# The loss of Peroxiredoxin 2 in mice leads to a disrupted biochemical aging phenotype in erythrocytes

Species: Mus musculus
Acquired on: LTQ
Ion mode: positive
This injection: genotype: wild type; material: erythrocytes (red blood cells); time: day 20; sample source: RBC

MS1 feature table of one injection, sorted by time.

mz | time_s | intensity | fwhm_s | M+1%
787.5 | 332 | 2.2e4 | 6 | -
615.6 | 332 | 2.1e4 | 5 | -
262.2 | 332 | 2.1e4 | 4 | -
700.4 | 332 | 2.0e4 | 6 | -
916.4 | 332 | 1.5e4 | 3 | -
378.5 | 333 | 8.3e4 | 2 | -
846.6 | 333 | 8.3e4 | 3 | 68
743.6 | 333 | 7.2e4 | 3 | 40
856.5 | 333 | 6.8e4 | 4 | 57
854.5 | 333 | 5.6e4 | 2 | -
648.4 | 333 | 5.0e4 | 2 | -
878.5 | 333 | 4.7e4 | 5 | 82
839.6 | 333 | 4.6e4 | 5 | 72
809.4 | 333 | 4.5e4 | 1 | -
771.5 | 333 | 4.0e4 | 2 | -
747.6 | 333 | 3.9e4 | 11 | 66
435.1 | 333 | 3.8e4 | 4 | -
634.4 | 333 | 3.8e4 | 3 | -
764.4 | 333 | 3.8e4 | 4 | -
637.7 | 333 | 3.6e4 | 3 | -
780.8 | 333 | 3.5e4 | 2 | -
244.4 | 333 | 3.3e4 | 4 | -
876.5 | 333 | 3.1e4 | 12 | -
406.4 | 333 | 2.9e4 | 4 | -
821.7 | 333 | 2.8e4 | 4 | -
822.5 | 333 | 2.7e4 | 5 | -
349.2 | 333 | 2.7e4 | 7 | -
803.8 | 333 | 2.3e4 | 5 | -
600.3 | 333 | 2.2e4 | 4 | -
902.3 | 333 | 2.0e4 | 3 | -
193.1 | 333 | 1.6e4 | 5 | -
824.6 | 333 | 7.8e4 | 2 | -
796.6 | 333 | 7.6e4 | 2 | 53
622.4 | 333 | 6.8e4 | 5 | 54
742.5 | 333 | 6.5e4 | 5 | -
335.2 | 333 | 6.4e4 | 2 | -
473.4 | 333 | 6.4e4 | 2 | -
767.9 | 333 | 6.0e4 | 1 | -
306.5 | 333 | 5.1e4 | 4 | -
512.4 | 333 | 5.0e4 | 2 | 50
